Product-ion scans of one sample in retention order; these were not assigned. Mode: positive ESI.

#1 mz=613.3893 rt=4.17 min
[84.050; 15.3 | 121.075; 17.2 | 149.073; 21.2 | 165.069; 11.6 | 167.086; 100.0 | 168.088; 11.8 | 197.114; 11.6 | 221.136; 14.4 | 261.139; 12.8 | 286.177; 15.0 | 289.169; 12.5 | 313.172; 14.1 | 520.236; 13.6 | 613.390; 55.8]

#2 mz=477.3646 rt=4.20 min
[70.033; 4.9 | 112.049; 4.6 | 114.030; 3.3 | 116.045; 36.8 | 117.045; 3.8 | 121.075; 3.2 | 133.076; 3.3 | 158.059; 25.7 | 159.063; 3.2 | 400.279; 8.6 | 401.280; 4.2 | 418.288; 38.2 | 419.291; 8.9 | 477.364; 100.0]

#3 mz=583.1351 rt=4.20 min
[116.027; 38.2 | 303.051; 100.0 | 304.053; 14.4 | 305.048; 11.2]

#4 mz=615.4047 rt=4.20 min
[116.025; 19.6 | 121.076; 14.6 | 149.073; 11.3 | 165.070; 10.9 | 167.086; 64.9 | 169.084; 10.9 | 221.135; 25.7 | 286.178; 11.5 | 289.167; 11.9 | 303.050; 100.0 | 520.237; 9.5 | 523.337; 12.1 | 613.396; 12.9 | 615.404; 32.7]

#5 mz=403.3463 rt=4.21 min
[86.066; 5.1 | 93.040; 5.3 | 116.027; 10.7 | 116.043; 6.1 | 129.078; 9.8 | 143.066; 5.2 | 206.911; 5.7 | 214.902; 5.0 | 224.920; 6.5 | 228.928; 5.7 | 286.195; 7.8 | 288.948; 6.5 | 298.263; 100.0 | 299.267; 8.4]

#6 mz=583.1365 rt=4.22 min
[87.991; 7.7 | 116.027; 49.6 | 186.991; 4.1 | 303.052; 100.0 | 304.054; 14.0 | 305.048; 10.1]

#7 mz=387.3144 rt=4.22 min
[70.033; 12.5 | 97.048; 4.9 | 112.059; 5.7 | 115.060; 100.0 | 116.045; 36.9 | 133.075; 11.6 | 135.094; 4.5 | 136.039; 5.4 | 141.043; 7.8 | 158.068; 7.1 | 175.099; 6.8 | 352.291; 9.9 | 370.291; 5.4 | 385.308; 6.4]

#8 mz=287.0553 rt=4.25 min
[59.958; 7.5 | 87.992; 100.0 | 88.996; 4.1 | 89.993; 4.4 | 116.027; 92.2 | 130.977; 14.7 | 148.989; 9.3 | 167.001; 6.4]

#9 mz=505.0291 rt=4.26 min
[180.015; 11.0 | 182.012; 6.9 | 215.994; 100.0 | 216.998; 6.1 | 217.991; 83.9 | 218.994; 5.8 | 219.988; 14.9]

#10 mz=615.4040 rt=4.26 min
[100.085; 26.7 | 116.028; 19.0 | 121.077; 9.6 | 148.090; 100.0 | 165.070; 12.5 | 167.086; 34.8 | 203.124; 9.3 | 221.136; 13.0 | 289.174; 22.6 | 303.053; 8.5 | 329.093; 9.0 | 416.284; 13.8 | 523.339; 8.5 | 615.405; 24.9]

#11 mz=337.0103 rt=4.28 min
[111.017; 37.8 | 119.060; 58.9 | 128.036; 16.5 | 133.077; 26.9 | 143.061; 37.2 | 145.078; 26.9 | 147.058; 43.6 | 153.023; 14.4 | 161.074; 100.0 | 171.061; 13.7 | 189.071; 47.9 | 197.053; 49.7 | 225.050; 71.6 | 227.049; 20.4]

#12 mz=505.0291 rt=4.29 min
[180.014; 17.5 | 215.994; 100.0 | 216.997; 5.9 | 217.991; 78.4 | 218.994; 8.1 | 219.988; 15.8 | 502.370; 7.2]

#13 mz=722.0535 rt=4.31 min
[109.038; 12.2 | 131.060; 4.8 | 135.056; 17.3 | 145.079; 4.9 | 159.094; 4.4 | 177.107; 5.5 | 217.142; 16.1 | 273.172; 18.8 | 291.183; 100.0 | 292.187; 17.4 | 720.053; 31.1 | 722.051; 83.5]

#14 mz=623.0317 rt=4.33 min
[289.931; 4.6 | 331.944; 6.9 | 351.951; 5.7 | 393.963; 17.4 | 413.970; 9.2 | 415.966; 9.8 | 455.983; 15.1 | 457.978; 4.9 | 475.990; 18.0 | 477.985; 30.4 | 540.004; 81.3 | 541.007; 9.2 | 558.016; 22.3 | 623.032; 100.0]

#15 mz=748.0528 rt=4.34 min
[109.038; 19.5 | 117.043; 6.6 | 131.061; 6.7 | 135.056; 8.0 | 149.073; 13.6 | 161.074; 7.4 | 187.092; 5.9 | 315.185; 10.7 | 424.814; 8.2 | 426.813; 6.4 | 431.856; 6.2 | 745.060; 10.5 | 746.054; 97.3 | 748.052; 100.0]

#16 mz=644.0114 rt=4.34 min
[148.089; 100.0 | 149.093; 17.7 | 392.267; 7.7 | 393.055; 10.6 | 395.061; 12.2 | 644.015; 4.4]

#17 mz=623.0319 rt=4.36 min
[289.931; 4.6 | 331.944; 9.1 | 351.951; 5.5 | 393.964; 18.2 | 413.971; 8.0 | 415.966; 10.5 | 455.982; 14.7 | 457.979; 4.6 | 475.990; 17.4 | 477.986; 33.0 | 540.004; 81.4 | 541.007; 9.2 | 558.016; 25.1 | 623.032; 100.0]

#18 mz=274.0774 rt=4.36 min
[96.052; 69.4 | 97.057; 4.3 | 110.069; 9.8 | 138.103; 19.2 | 139.112; 100.0 | 140.119; 87.0 | 141.124; 7.1 | 172.096; 20.8]

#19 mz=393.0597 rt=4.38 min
[105.042; 22.5 | 109.038; 32.2 | 121.039; 47.1 | 123.055; 79.8 | 135.057; 45.2 | 137.072; 85.9 | 141.068; 41.2 | 165.069; 54.0 | 183.082; 34.4 | 253.105; 80.7 | 313.130; 28.3 | 333.036; 31.6 | 335.034; 26.0 | 393.060; 100.0]

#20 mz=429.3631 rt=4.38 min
[70.034; 3.8 | 112.050; 7.2 | 114.028; 3.2 | 116.044; 45.5 | 117.048; 2.9 | 158.059; 23.8 | 159.064; 4.3 | 308.285; 3.0 | 352.276; 26.0 | 353.279; 5.8 | 370.286; 48.4 | 371.288; 8.1 | 372.294; 2.3 | 429.363; 100.0]

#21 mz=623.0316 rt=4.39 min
[289.932; 5.2 | 331.942; 7.7 | 351.951; 6.2 | 393.963; 16.3 | 413.969; 10.5 | 415.966; 8.8 | 455.983; 15.1 | 457.979; 4.3 | 475.990; 16.9 | 477.985; 28.1 | 540.003; 80.5 | 541.006; 8.5 | 558.015; 26.1 | 623.032; 100.0]

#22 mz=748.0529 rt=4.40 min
[109.038; 15.0 | 119.059; 5.4 | 135.056; 8.4 | 143.062; 4.7 | 149.073; 20.9 | 157.079; 5.0 | 161.075; 9.9 | 201.110; 6.4 | 315.185; 22.4 | 316.190; 6.3 | 433.855; 5.0 | 745.061; 10.9 | 746.053; 100.0 | 748.051; 94.2]

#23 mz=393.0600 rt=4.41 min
[91.025; 22.4 | 109.038; 36.7 | 117.043; 23.6 | 121.039; 49.7 | 123.055; 100.0 | 135.057; 29.8 | 137.072; 64.1 | 141.068; 44.8 | 165.070; 57.0 | 183.081; 27.1 | 253.105; 59.8 | 313.130; 38.3 | 333.033; 21.8 | 393.060; 83.0]

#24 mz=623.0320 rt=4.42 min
[289.931; 3.9 | 331.944; 7.1 | 351.951; 5.9 | 393.963; 17.1 | 413.972; 9.3 | 415.966; 9.7 | 455.982; 12.4 | 457.978; 5.2 | 475.990; 15.1 | 477.984; 30.8 | 540.004; 80.3 | 541.006; 8.9 | 558.015; 25.4 | 623.032; 100.0]

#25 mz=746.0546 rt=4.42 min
[107.020; 5.8 | 109.037; 12.4 | 119.059; 10.8 | 133.078; 5.9 | 135.056; 7.3 | 149.073; 38.8 | 161.075; 13.3 | 175.092; 7.0 | 183.095; 5.3 | 201.109; 8.8 | 315.186; 36.8 | 316.184; 5.9 | 744.054; 38.2 | 746.051; 100.0]

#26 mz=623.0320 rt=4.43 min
[289.932; 5.3 | 331.944; 9.6 | 351.951; 6.2 | 393.963; 19.8 | 413.970; 11.2 | 415.965; 10.8 | 455.983; 15.2 | 457.981; 4.8 | 475.989; 18.5 | 477.985; 31.1 | 540.004; 83.4 | 541.007; 9.6 | 558.015; 26.8 | 623.031; 100.0]

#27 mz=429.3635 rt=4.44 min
[111.055; 4.2 | 112.048; 7.9 | 116.045; 24.7 | 117.048; 4.4 | 121.075; 7.1 | 158.060; 15.4 | 159.068; 5.2 | 333.068; 4.3 | 352.280; 27.2 | 353.277; 4.9 | 367.176; 5.0 | 370.286; 40.4 | 371.290; 10.0 | 429.362; 100.0]

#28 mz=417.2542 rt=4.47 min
[107.055; 3.3 | 119.060; 3.4 | 147.090; 2.4 | 149.114; 3.6 | 166.030; 2.4 | 299.189; 2.7 | 307.140; 2.6 | 326.202; 3.5 | 375.206; 10.2 | 376.211; 5.1 | 415.238; 11.0 | 417.253; 100.0]

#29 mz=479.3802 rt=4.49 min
[70.033; 3.0 | 107.058; 1.7 | 112.049; 5.0 | 114.029; 2.0 | 116.045; 29.7 | 117.047; 2.0 | 133.077; 1.7 | 158.060; 20.1 | 175.126; 2.5 | 402.294; 8.7 | 403.297; 3.8 | 420.304; 34.7 | 421.308; 9.5 | 479.380; 100.0]

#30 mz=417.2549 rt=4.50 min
[119.058; 5.3 | 133.040; 3.0 | 133.078; 3.5 | 191.089; 4.9 | 199.125; 3.6 | 217.034; 3.6 | 281.096; 3.3 | 308.349; 3.2 | 357.197; 3.3 | 361.228; 3.1 | 373.184; 8.7 | 375.207; 21.7 | 415.241; 20.9 | 417.254; 100.0]

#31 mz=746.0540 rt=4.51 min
[107.023; 10.0 | 119.060; 6.8 | 147.057; 5.6 | 149.073; 32.7 | 150.077; 5.7 | 157.080; 6.9 | 161.074; 21.1 | 179.087; 9.7 | 201.109; 13.7 | 245.104; 7.2 | 315.185; 55.6 | 316.186; 12.0 | 744.054; 39.6 | 746.054; 100.0]

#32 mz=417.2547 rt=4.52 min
[119.060; 3.7 | 143.064; 2.8 | 157.043; 2.5 | 185.028; 3.0 | 201.024; 3.8 | 239.040; 2.5 | 243.036; 3.0 | 355.178; 5.0 | 374.198; 3.5 | 375.204; 13.2 | 376.208; 5.1 | 415.239; 14.7 | 415.303; 2.8 | 417.254; 100.0]

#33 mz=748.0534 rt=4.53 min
[109.038; 9.4 | 119.061; 11.9 | 140.083; 9.6 | 147.058; 9.4 | 149.073; 24.1 | 161.075; 24.5 | 187.093; 10.5 | 201.110; 16.5 | 315.185; 32.6 | 316.192; 18.9 | 417.262; 14.4 | 745.048; 15.2 | 746.048; 100.0 | 748.052; 97.2]

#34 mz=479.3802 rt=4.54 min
[70.032; 3.1 | 93.042; 3.2 | 112.050; 7.0 | 116.045; 36.7 | 117.046; 3.6 | 121.077; 2.8 | 133.077; 3.0 | 158.059; 23.3 | 175.125; 2.3 | 402.295; 11.7 | 403.294; 3.6 | 420.305; 27.4 | 421.306; 11.5 | 479.380; 100.0]

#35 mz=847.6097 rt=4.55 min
[116.044; 3.9 | 294.157; 3.5 | 301.202; 1.7 | 416.277; 2.4 | 434.289; 4.2 | 452.298; 3.4 | 511.371; 4.4 | 512.373; 2.4 | 829.596; 5.6 | 830.599; 4.1 | 843.583; 1.7 | 844.580; 3.6 | 845.597; 22.3 | 847.609; 100.0]

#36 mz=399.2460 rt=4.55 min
[109.074; 100.0 | 119.061; 14.6 | 135.057; 16.7 | 137.071; 15.7 | 143.062; 18.0 | 145.078; 13.5 | 146.050; 11.7 | 147.058; 34.7 | 147.093; 10.4 | 157.081; 12.4 | 159.059; 16.8 | 173.075; 17.3 | 173.113; 15.4 | 201.107; 18.3]

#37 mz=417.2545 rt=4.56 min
[95.057; 6.9 | 107.056; 5.9 | 119.060; 14.5 | 130.981; 7.4 | 152.036; 6.4 | 191.088; 6.3 | 192.082; 5.9 | 206.044; 6.3 | 255.125; 6.9 | 318.669; 5.5 | 373.203; 5.7 | 375.210; 8.4 | 415.240; 50.5 | 417.255; 100.0]

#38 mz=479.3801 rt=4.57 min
[70.034; 5.7 | 88.046; 3.9 | 95.057; 3.9 | 112.048; 7.2 | 116.045; 44.5 | 117.047; 5.7 | 158.060; 25.8 | 376.313; 3.7 | 402.291; 10.5 | 420.304; 36.8 | 421.308; 9.6 | 458.300; 5.7 | 476.312; 4.0 | 479.381; 100.0]

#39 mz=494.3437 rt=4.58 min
[184.053; 12.7 | 236.133; 100.0 | 237.138; 13.2 | 476.333; 15.6 | 477.334; 5.6 | 494.345; 74.2]

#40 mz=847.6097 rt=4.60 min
[116.044; 4.1 | 294.158; 4.3 | 434.281; 3.0 | 452.302; 3.6 | 511.371; 7.0 | 512.372; 2.7 | 529.373; 3.2 | 707.487; 22.0 | 708.490; 13.6 | 709.492; 3.0 | 829.592; 3.2 | 830.602; 2.0 | 845.594; 9.3 | 847.609; 100.0]

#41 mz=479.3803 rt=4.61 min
[95.057; 6.0 | 107.060; 5.9 | 109.075; 4.8 | 116.044; 29.2 | 158.059; 31.5 | 159.060; 5.9 | 172.971; 4.0 | 184.054; 12.0 | 401.258; 4.5 | 402.292; 5.7 | 403.295; 4.4 | 420.303; 29.3 | 421.310; 10.4 | 479.381; 100.0]

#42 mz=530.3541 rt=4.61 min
[100.084; 43.6 | 134.072; 70.4 | 135.057; 10.3 | 194.100; 100.0 | 274.095; 11.3 | 298.214; 10.0 | 298.712; 11.1 | 323.225; 12.7 | 341.270; 20.7 | 369.264; 26.1 | 370.271; 18.6 | 405.190; 10.2 | 482.354; 38.8 | 530.354; 15.0]

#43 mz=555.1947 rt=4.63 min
[100.084; 100.0 | 120.055; 38.2 | 121.059; 4.5 | 242.115; 10.3 | 286.063; 10.1 | 288.061; 10.1 | 314.059; 6.9 | 441.167; 18.0 | 442.168; 5.4 | 443.162; 14.3]

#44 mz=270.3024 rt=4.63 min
[186.203; 33.3 | 187.207; 4.3 | 270.302; 100.0]

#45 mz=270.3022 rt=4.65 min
[102.100; 3.6 | 184.187; 3.2 | 186.202; 29.3 | 187.206; 3.3 | 226.235; 1.2 | 270.302; 100.0]

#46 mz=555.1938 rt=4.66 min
[100.084; 100.0 | 101.087; 6.0 | 120.056; 36.2 | 184.055; 6.4 | 242.120; 8.1 | 286.063; 10.3 | 288.062; 6.2 | 314.064; 7.7 | 441.165; 19.8 | 443.160; 8.9 | 502.332; 4.3 | 521.251; 12.8]

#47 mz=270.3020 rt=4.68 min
[102.101; 2.4 | 130.976; 2.6 | 184.188; 2.5 | 186.203; 34.1 | 188.900; 1.5 | 270.302; 100.0]

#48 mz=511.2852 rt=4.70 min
[109.073; 3.3 | 123.054; 3.0 | 136.038; 3.0 | 171.092; 3.2 | 175.092; 3.1 | 231.012; 3.0 | 281.009; 3.7 | 406.154; 3.1 | 511.284; 100.0]

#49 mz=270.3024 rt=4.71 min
[71.923; 1.4 | 93.042; 1.5 | 97.963; 1.7 | 102.099; 1.5 | 115.976; 2.3 | 130.979; 2.7 | 158.168; 2.0 | 162.896; 2.1 | 186.203; 26.5 | 187.207; 5.2 | 270.302; 100.0]

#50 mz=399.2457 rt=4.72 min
[105.041; 11.4 | 109.074; 100.0 | 110.078; 10.4 | 119.059; 12.5 | 131.061; 15.3 | 145.081; 13.7 | 146.051; 11.4 | 147.059; 19.8 | 159.057; 22.9 | 167.065; 10.1 | 168.069; 11.4 | 173.075; 17.0 | 201.108; 14.5 | 211.094; 10.4]

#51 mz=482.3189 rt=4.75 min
[104.080; 44.1 | 124.975; 13.0 | 184.054; 100.0 | 185.059; 13.7 | 258.095; 6.5 | 347.158; 5.9 | 464.319; 4.1 | 480.337; 11.5 | 482.319; 10.5]

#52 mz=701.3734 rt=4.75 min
[189.146; 2.7 | 203.162; 2.6 | 264.109; 13.6 | 269.214; 4.9 | 279.055; 5.1 | 287.225; 6.9 | 292.106; 9.8 | 347.162; 15.2 | 347.666; 5.1 | 371.161; 4.9 | 419.215; 5.3 | 539.313; 9.1 | 540.321; 3.1 | 701.374; 100.0]

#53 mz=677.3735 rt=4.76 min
[245.211; 0.6 | 263.223; 0.5 | 277.077; 10.8 | 278.080; 1.2 | 347.162; 11.7 | 347.665; 4.7 | 348.164; 1.5 | 677.373; 100.0]

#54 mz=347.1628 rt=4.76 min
[130.977; 29.6 | 147.008; 12.1 | 148.990; 20.0 | 156.014; 52.5 | 182.014; 9.1 | 191.006; 13.6 | 203.005; 10.0 | 217.022; 9.4 | 219.000; 9.7 | 219.035; 10.5 | 293.042; 34.6 | 310.141; 7.8 | 311.054; 34.8 | 347.162; 100.0]

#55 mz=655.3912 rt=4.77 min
[95.057; 8.5 | 109.074; 8.4 | 123.092; 7.4 | 127.014; 14.3 | 145.026; 20.5 | 163.039; 15.7 | 239.221; 100.0 | 240.225; 20.0 | 341.259; 5.8 | 347.162; 19.1 | 383.271; 31.2 | 384.274; 8.6 | 401.283; 75.5 | 402.288; 17.5]

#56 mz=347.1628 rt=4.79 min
[130.978; 25.5 | 142.990; 9.9 | 147.007; 15.1 | 148.990; 28.5 | 156.014; 75.7 | 165.020; 16.6 | 176.987; 9.9 | 191.014; 17.0 | 217.024; 11.4 | 237.042; 9.7 | 246.030; 15.8 | 293.041; 35.8 | 311.056; 32.3 | 347.163; 100.0]

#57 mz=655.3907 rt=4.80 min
[127.014; 8.9 | 145.027; 14.7 | 163.038; 11.8 | 239.222; 89.0 | 240.226; 18.0 | 257.236; 7.3 | 313.264; 100.0 | 314.264; 26.2 | 331.274; 14.7 | 347.164; 6.6 | 383.273; 15.4 | 401.282; 29.1 | 402.287; 10.3 | 655.396; 8.3]

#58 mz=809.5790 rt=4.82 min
[140.083; 2.4 | 293.038; 1.8 | 308.151; 1.0 | 321.036; 2.0 | 455.097; 1.0 | 506.516; 1.3 | 677.370; 4.2 | 678.377; 1.5 | 694.324; 1.1 | 715.312; 1.3 | 749.559; 9.1 | 750.560; 2.5 | 751.543; 1.1 | 809.580; 100.0]

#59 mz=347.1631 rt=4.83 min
[130.978; 13.6 | 147.008; 20.0 | 156.014; 100.0 | 158.975; 15.1 | 167.002; 20.6 | 191.003; 21.1 | 203.004; 13.1 | 228.041; 36.3 | 261.015; 15.2 | 275.139; 15.6 | 293.042; 25.4 | 311.052; 36.2 | 331.208; 18.0 | 347.161; 55.9]

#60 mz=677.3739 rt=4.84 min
[121.074; 1.3 | 140.085; 2.0 | 148.001; 3.5 | 149.996; 1.1 | 150.068; 1.2 | 215.098; 2.0 | 223.130; 1.1 | 277.076; 5.4 | 347.158; 1.0 | 365.094; 1.3 | 420.187; 1.1 | 515.315; 3.6 | 516.312; 1.7 | 677.373; 100.0]

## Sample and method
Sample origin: Cyanobacteria
Acquired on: maXis
Method: C18 reversed phase, ESI, maXis Q-TOF
Project: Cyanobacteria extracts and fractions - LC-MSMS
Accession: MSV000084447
